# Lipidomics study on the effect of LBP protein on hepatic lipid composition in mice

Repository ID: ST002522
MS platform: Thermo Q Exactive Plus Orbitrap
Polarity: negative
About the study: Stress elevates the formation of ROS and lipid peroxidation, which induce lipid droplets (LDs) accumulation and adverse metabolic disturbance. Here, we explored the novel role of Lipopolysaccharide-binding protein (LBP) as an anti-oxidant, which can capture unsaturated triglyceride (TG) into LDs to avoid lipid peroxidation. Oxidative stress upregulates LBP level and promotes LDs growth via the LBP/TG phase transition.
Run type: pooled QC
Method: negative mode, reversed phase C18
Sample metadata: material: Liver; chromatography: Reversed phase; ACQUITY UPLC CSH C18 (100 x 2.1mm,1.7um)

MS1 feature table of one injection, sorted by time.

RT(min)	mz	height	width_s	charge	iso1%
7.56	889.5194	1.3e5	15	-	-
7.56	718.4249	1.3e5	6	-	-
7.56	782.5288	1.2e5	10	-	-
7.56	493.2388	1.2e5	30	-	-
7.56	1153.4591	1.2e5	7	-	-
7.56	688.4153	1.2e5	6	-	-
7.56	712.4226	1.0e5	7	-	-
7.56	1096.4895	8.5e4	14	-	-
7.56	241.0235	7.3e4	47	-	-
7.58	834.5036	6.9e5	6	1	50
7.58	1034.5296	4.5e5	7	1	65
7.58	778.5084	3.3e5	7	1	49
7.58	228.7967	9.8e4	21	-	-
7.58	956.5117	9.1e4	7	-	-
7.60	1052.5011	3.5e5	8	1	47
7.60	978.4979	3.2e5	10	1	44
7.60	1102.5155	1.5e5	7	-	-
7.60	607.4181	1.4e5	7	-	-
7.60	212.3859	1.2e5	10	-	-
7.60	224.6389	1.2e5	5	-	-
7.60	212.1410	1.1e5	11	-	-
7.60	711.4754	9.8e4	5	-	-
7.60	788.5207	9.2e4	8	-	-
7.60	1000.4852	7.5e4	14	-	-
7.63	701.4227	9.0e5	5	1	42
7.63	984.5141	8.3e5	8	1	55
7.63	1253.7637	4.5e5	5	1	78
7.63	226.7991	3.5e5	22	-	-
7.63	838.5104	2.5e5	7	-	-
7.63	212.1349	2.3e5	7	-	-
7.63	491.3562	2.0e5	47	-	-
7.63	906.4987	1.6e5	8	-	-
7.63	813.5107	1.5e5	8	-	-
7.63	900.5043	1.5e5	10	-	-
7.63	1114.4710	1.4e5	15	-	-
7.63	1046.4844	1.4e5	11	1	94
7.63	1120.4880	1.3e5	11	-	-
7.63	658.3950	9.3e4	18	-	-
7.63	294.1769	7.8e4	23	-	-
7.65	839.5003	8.8e5	7	1	71
7.65	1243.7352	2.4e5	5	-	-
7.65	904.5960	1.7e5	5	-	-
7.65	975.4765	1.2e5	12	-	-
7.65	908.4921	1.0e5	10	-	-
7.65	257.1375	8.5e4	26	-	-
7.65	974.4832	7.2e4	26	-	-
7.67	1135.7020	9.2e5	7	1	75
7.67	792.5770	3.9e5	7	1	58
7.67	933.5282	1.7e5	5	-	-
7.67	700.4766	1.1e5	5	-	-
7.67	1095.4079	8.4e4	5	-	-
7.67	440.8850	7.6e4	8	-	-
7.69	958.4341	2.9e5	14	1	47
7.69	743.4819	2.4e5	7	1	40
7.69	813.5341	2.2e5	6	-	-
7.69	924.5698	1.6e5	7	-	-
7.69	1026.4197	1.6e5	10	1	50
7.69	844.4488	1.3e5	10	-	-
7.69	904.4585	1.2e5	7	-	-
7.69	912.4359	1.2e5	8	-	-
7.69	948.4220	9.6e4	7	-	-
7.72	874.4802	5.4e5	8	1	74
7.72	892.5254	5.2e5	8	-	-
7.72	871.5439	4.8e5	6	1	69
7.72	964.4496	4.3e5	8	1	57
7.72	890.4437	3.5e5	10	1	50
7.72	201.6231	2.1e5	8	-	-
7.72	1032.4361	2.1e5	8	1	49
7.72	754.4981	1.9e5	6	-	-
7.72	614.4787	1.7e5	11	1	37
7.72	906.4167	1.7e5	8	-	-
7.72	864.4514	1.5e5	8	-	-
7.72	836.5390	1.5e5	18	1	49
7.72	201.8742	1.1e5	10	-	-
7.72	886.4320	1.1e5	6	-	-
7.72	926.4412	1.0e5	6	-	-
7.72	201.6289	9.5e4	8	-	-
7.72	974.4033	9.3e4	7	1	80
7.72	1042.3920	8.9e4	7	-	-
7.72	309.1687	8.2e4	18	-	-
7.72	1610.0300	7.9e4	7	1	110
7.72	1100.4231	7.5e4	6	-	-
7.74	748.5088	8.0e5	8	1	47
7.74	847.5451	2.5e5	7	-	-
7.74	731.4828	1.1e5	6	-	-
7.74	236.1034	9.4e4	21	-	-
7.74	514.8895	8.5e4	8	-	-
7.74	320.8838	7.1e4	7	-	-
7.76	802.4588	2.5e5	5	-	-
7.76	820.5656	1.7e5	6	1	51
7.76	214.9958	1.6e5	277	-	-
7.76	922.4768	1.2e5	5	-	-
7.79	866.5104	7.0e5	5	1	48
7.79	710.4720	4.0e5	7	-	-
7.79	934.4990	2.4e5	7	-	-
7.79	854.4897	2.2e5	5	1	61
7.79	852.5559	1.8e5	7	-	-
7.79	1133.6875	1.3e5	10	-	-
7.79	341.1065	7.7e4	39	-	-
7.81	793.4976	7.7e5	7	1	64
7.81	790.4987	4.6e5	5	-	-
7.81	933.6185	1.4e5	5	-	-
7.83	987.4719	4.3e5	7	1	62
7.83	1061.4760	4.1e5	8	-	-
7.83	955.4825	3.1e5	7	-	-
7.83	362.8728	2.9e5	21	-	-
7.83	915.4721	2.4e5	6	-	-
7.83	941.4775	1.8e5	11	1	89
7.83	1004.5105	1.4e5	10	-	-
7.85	736.4876	8.7e5	8	1	58
7.85	214.6290	8.4e5	8	-	-
7.85	214.3848	7.6e5	8	-	-
7.85	1687.0739	5.7e5	5	1	84
7.85	214.6357	3.7e5	7	-	-
7.85	233.1528	2.7e5	72	-	-
7.85	218.6388	2.4e5	10	-	-
7.85	957.4384	2.3e5	6	-	-
7.85	390.8678	1.6e5	15	-	-
7.85	218.8901	1.5e5	10	-	-
7.85	230.0268	1.5e5	47	-	-
7.85	229.1060	1.4e5	8	-	-
7.85	213.0748	1.4e5	22	-	-
7.85	211.0957	9.7e4	10	-	-
7.88	1055.4591	2.3e5	7	-	-
7.88	241.1062	1.1e5	10	-	-
7.90	1010.5298	4.1e5	13	1	50
7.90	864.5262	1.9e5	8	1	60
7.92	206.1351	2.7e5	7	-	-
7.92	213.1113	1.6e5	18	-	-
7.95	301.5410	5.4e5	26	-	-
7.95	960.5137	3.8e5	7	-	-
7.95	1664.0704	2.2e5	5	-	-
7.95	814.5093	2.1e5	7	-	-
7.95	221.1397	2.1e5	7	-	-
7.95	818.5514	2.0e5	6	-	-
7.95	206.3862	1.2e5	8	-	-
7.95	343.2466	9.5e4	42	-	-
7.97	220.8821	9.5e5	7	-	-
7.97	221.1330	4.9e5	7	-	-
7.97	1019.5042	4.5e5	7	1	48
7.97	220.8890	4.2e5	7	-	-
7.97	618.4740	3.2e5	11	-	-
7.97	1013.4872	2.4e5	5	-	-
7.97	759.5124	2.2e5	8	-	-
7.99	842.5110	7.5e5	7	1	41
7.99	916.5269	4.8e5	7	1	69
7.99	232.9297	1.7e5	12	-	-
7.99	1613.0511	1.6e5	6	-	-
7.99	316.2551	9.1e4	44	-	-
8.01	208.3783	6.8e5	7	-	-
8.01	208.3846	3.2e5	7	-	-
8.01	208.6292	3.1e5	7	-	-
8.01	963.4715	2.4e5	6	-	-
8.01	208.6351	1.5e5	7	-	-
8.01	242.1742	1.0e5	38	-	-
8.01	917.4779	9.5e4	8	-	-
8.04	804.4755	8.8e5	8	1	53
8.04	694.4259	8.7e5	7	1	43
8.04	969.4887	6.2e5	7	1	49
8.04	872.4618	4.2e5	8	-	-
8.04	850.4809	3.3e5	7	1	52
8.04	921.5480	2.3e5	7	-	-
8.04	1037.4764	2.0e5	6	-	-
8.04	907.5298	2.0e5	5	-	-
8.04	934.4398	1.5e5	7	-	-
8.04	988.5344	1.1e5	22	-	-
8.04	214.9506	7.6e4	11	-	-
8.06	904.5257	5.9e5	6	-	-
8.06	873.5616	2.9e5	4	-	-
8.06	229.1425	1.3e5	44	-	-
8.08	313.0763	6.2e5	7	-	-
8.08	387.1121	1.1e5	6	-	-
8.11	223.0264	9.3e5	7	-	-
8.11	927.5167	8.4e5	8	1	45
8.11	936.5146	8.1e5	5	1	48
8.11	710.4727	6.3e5	7	1	45
8.11	909.5453	5.7e5	12	1	61
8.11	766.4978	4.3e5	5	-	-
8.11	790.5093	4.0e5	5	1	52
8.11	930.4962	2.7e5	5	-	-
8.11	241.0546	1.4e5	5	-	-
8.11	968.5584	8.7e4	7	-	-
8.13	895.5292	5.4e5	5	1	45
8.13	200.1349	5.4e5	7	-	-
8.13	1556.0787	4.1e5	8	1	77
8.13	740.5184	3.1e5	7	-	-
8.13	200.3859	2.6e5	7	-	-
8.13	200.1408	2.6e5	7	-	-
8.13	214.8824	1.9e5	7	-	-
8.13	215.1333	9.9e4	5	-	-
8.15	1606.0947	4.9e5	8	1	132
8.15	840.5257	4.0e5	8	1	53
8.15	806.5297	1.7e5	7	-	-
8.15	1674.0802	1.5e5	7	-	-
8.15	243.1583	1.4e5	37	-	-
8.15	270.2135	8.3e4	7	-	-
8.15	303.2307	7.8e4	24	-	-
8.17	212.6387	7.9e5	8	2	15
8.17	1656.1100	6.5e5	5	1	101
8.17	854.4909	5.4e5	12	1	57
